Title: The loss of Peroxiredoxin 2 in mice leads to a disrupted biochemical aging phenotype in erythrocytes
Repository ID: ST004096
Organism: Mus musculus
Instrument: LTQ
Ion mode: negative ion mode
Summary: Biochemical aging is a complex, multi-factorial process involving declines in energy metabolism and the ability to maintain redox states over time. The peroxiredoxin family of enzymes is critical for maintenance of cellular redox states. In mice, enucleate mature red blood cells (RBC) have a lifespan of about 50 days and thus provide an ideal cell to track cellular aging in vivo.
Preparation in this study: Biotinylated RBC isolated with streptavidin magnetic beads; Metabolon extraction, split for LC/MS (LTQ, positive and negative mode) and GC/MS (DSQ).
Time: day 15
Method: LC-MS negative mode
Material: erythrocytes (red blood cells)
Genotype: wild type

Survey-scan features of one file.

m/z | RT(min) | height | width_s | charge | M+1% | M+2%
380.2 | 5.64 | 4.8e4 | 4 | - | - | -
883.6 | 5.64 | 4.7e4 | 5 | - | - | -
664.4 | 5.64 | 3.7e4 | 2 | - | - | -
377.2 | 5.64 | 2.4e4 | 2 | - | - | -
401.5 | 5.64 | 2.2e4 | 3 | - | - | -
469.1 | 5.64 | 1.9e4 | 3 | - | - | -
819.4 | 5.64 | 1.8e4 | 4 | - | - | -
779.6 | 5.64 | 1.7e4 | 3 | 1 | 50 | -
187.2 | 5.64 | 1.6e4 | 2 | - | - | -
803.6 | 5.64 | 1.3e4 | 2 | - | - | -
806.3 | 5.65 | 9.2e4 | 5 | - | - | -
881.9 | 5.65 | 1.7e4 | 4 | - | - | -
602.2 | 5.65 | 2.2e5 | 2 | 1 | 31 | 6
856.0 | 5.65 | 7.9e4 | 10 | - | - | -
886.3 | 5.65 | 1.6e4 | 9 | - | - | -
476.3 | 5.65 | 1.6e4 | 2 | - | - | -
283.3 | 5.66 | 6.2e6 | 2 | 1 | 19 | 2
566.9 | 5.66 | 3.6e5 | 2 | 1 | 31 | 5
329.0 | 5.66 | 9.8e4 | 2 | 1 | 22 | -
601.5 | 5.66 | 6.0e4 | 2 | - | - | -
874.6 | 5.66 | 5.1e4 | 39 | - | - | -
884.1 | 5.66 | 4.0e4 | 5 | - | - | -
175.1 | 5.66 | 2.2e4 | 33 | - | - | -
343.6 | 5.66 | 1.6e4 | 2 | - | - | -
105.6 | 5.67 | 1.7e4 | 4 | - | - | -
842.1 | 5.67 | 4.0e4 | 9 | 1 | 58 | -
222.2 | 5.67 | 1.6e4 | 5 | - | - | -
860.7 | 5.67 | 1.5e4 | 3 | - | - | -
784.4 | 5.68 | 3.5e4 | 6 | 1 | 45 | -
526.3 | 5.68 | 1.5e4 | 3 | - | - | -
857.1 | 5.69 | 4.3e4 | 10 | - | - | -
349.3 | 5.69 | 2.2e4 | 2 | 1 | 25 | -
311.4 | 5.69 | 1.8e4 | 4 | - | - | -
885.0 | 5.69 | 2.3e4 | 11 | - | - | -
792.3 | 5.69 | 1.9e4 | 4 | - | - | -
309.3 | 5.69 | 1.7e4 | 2 | - | - | -
441.4 | 5.69 | 1.3e4 | 2 | - | - | -
496.6 | 5.70 | 5.8e4 | 2 | 1 | 40 | -
453.3 | 5.70 | 3.7e4 | 2 | 1 | 31 | -
514.6 | 5.70 | 2.8e4 | 2 | - | - | -
404.4 | 5.70 | 2.6e4 | 38 | - | - | -
469.2 | 5.70 | 2.0e4 | 3 | 1 | 32 | -
527.5 | 5.70 | 2.0e4 | 2 | - | - | -
405.5 | 5.70 | 1.9e4 | 35 | - | - | -
106.6 | 5.71 | 9.6e4 | 3 | - | - | -
219.2 | 5.73 | 1.7e5 | 2 | 1 | 19 | 3
355.3 | 5.73 | 2.6e4 | 2 | 1 | 34 | -
106.1 | 5.73 | 2.4e4 | 6 | - | - | -
229.1 | 5.73 | 1.5e4 | 6 | - | - | -
478.3 | 5.74 | 4.0e4 | 2 | 1 | 34 | -
334.6 | 5.74 | 3.6e4 | 2 | 1 | 26 | -
618.0 | 5.74 | 1.4e4 | 2 | - | - | -
627.3 | 5.74 | 1.4e4 | 9 | - | - | -
423.4 | 5.74 | 1.4e4 | 13 | - | - | -
333.4 | 5.75 | 2.1e4 | 17 | - | - | -
662.7 | 5.75 | 1.5e4 | 30 | - | - | -
834.5 | 5.75 | 4.0e4 | 7 | 1 | 59 | -
339.4 | 5.75 | 2.4e4 | 4 | - | - | -
293.2 | 5.75 | 2.4e4 | 2 | 1 | 23 | -
773.6 | 5.75 | 1.5e4 | 11 | - | - | -
528.4 | 5.76 | 2.6e4 | 3 | 1 | 37 | 24
443.2 | 5.76 | 1.6e4 | 4 | - | - | -
452.3 | 5.76 | 1.5e4 | 3 | - | - | -
777.0 | 5.77 | 4.6e4 | 10 | 1 | 52 | 22
593.9 | 5.77 | 2.1e4 | 2 | 1 | 35 | 24
403.4 | 5.78 | 6.3e4 | 38 | - | - | -
245.3 | 5.78 | 4.1e4 | 2 | 1 | 27 | 8
331.3 | 5.78 | 1.2e5 | 32 | - | - | -
763.1 | 5.78 | 3.8e4 | 10 | - | - | -
774.6 | 5.78 | 1.4e4 | 11 | - | - | -
536.5 | 5.80 | 2.9e4 | 8 | 1 | 47 | -
447.5 | 5.80 | 2.0e4 | 38 | - | - | -
329.3 | 5.80 | 1.7e4 | 5 | - | - | -
299.4 | 5.80 | 1.6e4 | 5 | - | - | -
179.1 | 5.80 | 1.5e4 | 55 | - | - | -
506.2 | 5.80 | 1.5e4 | 4 | - | - | -
332.4 | 5.80 | 3.9e4 | 22 | - | - | -
792.5 | 5.80 | 2.2e4 | 10 | 1 | 48 | -
478.4 | 5.82 | 6.3e4 | 2 | 1 | 16 | -
786.4 | 5.82 | 1.9e4 | 6 | 1 | 63 | -
451.4 | 5.82 | 1.3e4 | 2 | - | - | -
875.6 | 5.84 | 3.1e4 | 38 | - | - | -
113.1 | 5.84 | 2.9e4 | 65 | - | - | -
593.9 | 5.84 | 2.0e4 | 2 | 1 | 35 | -
762.5 | 5.84 | 1.4e4 | 3 | - | - | -
621.6 | 5.85 | 1.6e4 | 31 | - | - | -
887.1 | 5.85 | 1.5e4 | 17 | 1 | 84 | -
856.5 | 5.86 | 2.3e4 | 3 | - | - | -
406.5 | 5.87 | 2.8e4 | 32 | - | - | -
836.4 | 5.87 | 1.5e4 | 8 | - | - | -
459.4 | 5.87 | 1.4e4 | 4 | - | - | -
350.6 | 5.87 | 7.2e4 | 2 | 1 | 29 | -
349.7 | 5.87 | 2.7e4 | 2 | - | - | -
183.2 | 5.87 | 2.5e4 | 52 | - | - | -
648.7 | 5.87 | 1.3e4 | 14 | - | - | -
106.0 | 5.88 | 2.1e4 | 5 | - | - | -
855.7 | 5.88 | 1.5e4 | 3 | - | - | -
638.6 | 5.89 | 1.5e4 | 23 | - | - | -
311.4 | 5.92 | 9.9e4 | 2 | 1 | 24 | -
876.6 | 5.92 | 1.4e4 | 26 | - | - | -
